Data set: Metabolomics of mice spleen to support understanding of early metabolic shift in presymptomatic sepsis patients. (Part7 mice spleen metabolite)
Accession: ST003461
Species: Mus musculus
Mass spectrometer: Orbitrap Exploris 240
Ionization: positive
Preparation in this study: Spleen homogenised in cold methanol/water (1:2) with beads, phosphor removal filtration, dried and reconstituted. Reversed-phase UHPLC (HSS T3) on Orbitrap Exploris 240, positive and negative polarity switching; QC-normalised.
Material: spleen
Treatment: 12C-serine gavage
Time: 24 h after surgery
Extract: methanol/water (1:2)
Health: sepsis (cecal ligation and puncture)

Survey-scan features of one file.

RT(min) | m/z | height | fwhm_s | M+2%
4.56 | 252.965 | 3.0e5 | 3 | -
4.56 | 708.273 | 2.9e5 | 4 | -
4.56 | 317.218 | 2.8e5 | 2 | -
4.57 | 619.876 | 1.2e6 | 3 | -
4.57 | 675.016 | 4.2e5 | 3 | -
4.57 | 496.102 | 3.5e5 | 3 | -
4.58 | 229.118 | 2.0e6 | 3 | -
4.58 | 297.108 | 1.9e6 | 3 | -
4.58 | 290.135 | 1.5e6 | 3 | -
4.58 | 408.190 | 1.1e6 | 3 | -
4.58 | 619.625 | 9.3e5 | 3 | -
4.58 | 143.081 | 8.9e5 | 3 | -
4.58 | 272.124 | 8.6e5 | 3 | -
4.58 | 657.902 | 7.5e5 | 3 | -
4.58 | 105.074 | 5.3e5 | 2 | -
4.58 | 657.652 | 4.5e5 | 3 | -
4.58 | 115.087 | 4.3e5 | 4 | -
4.58 | 496.302 | 3.5e5 | 3 | -
4.58 | 495.901 | 3.3e5 | 3 | -
4.58 | 407.686 | 3.1e5 | 3 | -
4.58 | 526.523 | 3.1e5 | 3 | -
4.58 | 638.410 | 2.9e5 | 6 | -
4.58 | 147.076 | 2.7e5 | 3 | -
4.58 | 825.830 | 2.5e5 | 3 | -
4.59 | 346.172 | 1.5e6 | 3 | -
4.59 | 197.090 | 1.4e6 | 3 | -
4.59 | 249.108 | 7.9e5 | 3 | -
4.59 | 648.632 | 7.8e5 | 3 | -
4.59 | 648.381 | 7.6e5 | 3 | -
4.59 | 368.154 | 6.8e5 | 3 | -
4.59 | 282.142 | 5.2e5 | 3 | -
4.59 | 284.122 | 4.4e5 | 3 | -
4.59 | 519.107 | 4.4e5 | 3 | -
4.59 | 215.139 | 4.3e5 | 3 | -
4.59 | 572.890 | 3.2e5 | 3 | -
4.59 | 407.250 | 2.8e5 | 3 | -
4.59 | 519.308 | 2.8e5 | 3 | -
4.59 | 573.141 | 2.7e5 | 3 | -
4.60 | 388.256 | 2.0e6 | 3 | -
4.60 | 86.096 | 1.6e6 | 3 | -
4.60 | 666.440 | 8.9e5 | 3 | -
4.60 | 533.353 | 7.8e5 | 3 | -
4.60 | 340.198 | 6.5e5 | 4 | -
4.60 | 666.189 | 6.2e5 | 3 | -
4.60 | 255.132 | 5.3e5 | 3 | -
4.60 | 620.843 | 4.6e5 | 3 | -
4.60 | 541.499 | 4.3e5 | 2 | -
4.60 | 345.002 | 4.3e5 | 3 | -
4.60 | 461.272 | 3.9e5 | 3 | -
4.60 | 565.185 | 3.9e5 | 3 | -
4.60 | 468.220 | 3.7e5 | 3 | -
4.60 | 406.242 | 2.7e5 | 3 | -
4.60 | 811.745 | 2.7e5 | 2 | -
4.60 | 682.915 | 2.6e5 | 3 | -
4.62 | 112.051 | 1.3e6 | 3 | -
4.62 | 338.075 | 1.3e6 | 3 | -
4.62 | 150.058 | 1.2e6 | 3 | -
4.62 | 540.986 | 1.2e6 | 3 | -
4.62 | 286.685 | 7.7e5 | 3 | -
4.62 | 241.080 | 7.2e5 | 3 | -
4.62 | 259.093 | 6.1e5 | 3 | -
4.62 | 243.077 | 4.1e5 | 2 | -
4.62 | 405.991 | 2.9e5 | 3 | -
4.62 | 649.998 | 2.7e5 | 3 | -
4.62 | 683.165 | 2.6e5 | 3 | -
4.62 | 173.092 | 2.4e5 | 3 | -
4.62 | 175.090 | 2.4e5 | 3 | -
4.63 | 90.055 | 1.4e6 | 3 | -
4.63 | 277.103 | 1.3e6 | 3 | -
4.63 | 219.098 | 7.3e5 | 3 | -
4.63 | 258.174 | 6.1e5 | 3 | -
4.63 | 546.325 | 5.3e5 | 3 | -
4.63 | 130.050 | 4.8e5 | 3 | -
4.63 | 258.108 | 3.4e5 | 3 | -
4.63 | 470.965 | 3.1e5 | 3 | -
4.63 | 126.066 | 2.7e5 | 3 | -
4.64 | 331.234 | 7.9e5 | 3 | -
4.64 | 292.151 | 6.5e5 | 3 | -
4.64 | 332.076 | 5.9e5 | 3 | -
4.64 | 309.172 | 5.5e5 | 3 | -
4.65 | 629.996 | 7.7e5 | 3 | -
4.65 | 564.665 | 6.9e5 | 3 | -
4.65 | 630.196 | 6.8e5 | 3 | -
4.65 | 286.187 | 6.7e5 | 3 | -
4.65 | 261.090 | 4.9e5 | 3 | -
4.65 | 296.172 | 4.9e5 | 3 | -
4.65 | 787.493 | 4.7e5 | 3 | -
4.65 | 613.855 | 4.4e5 | 3 | -
4.65 | 787.243 | 4.3e5 | 3 | -
4.65 | 525.332 | 4.1e5 | 3 | -
4.65 | 630.397 | 4.0e5 | 3 | -
4.65 | 629.795 | 3.7e5 | 3 | -
4.65 | 644.404 | 3.5e5 | 2 | -
4.65 | 613.604 | 3.4e5 | 3 | -
4.65 | 525.164 | 3.1e5 | 3 | -
4.65 | 786.992 | 2.9e5 | 3 | -
4.65 | 244.171 | 2.7e5 | 3 | -
4.66 | 506.955 | 1.9e6 | 3 | -
4.66 | 373.256 | 1.3e6 | 3 | -
4.66 | 759.929 | 8.0e5 | 2 | -
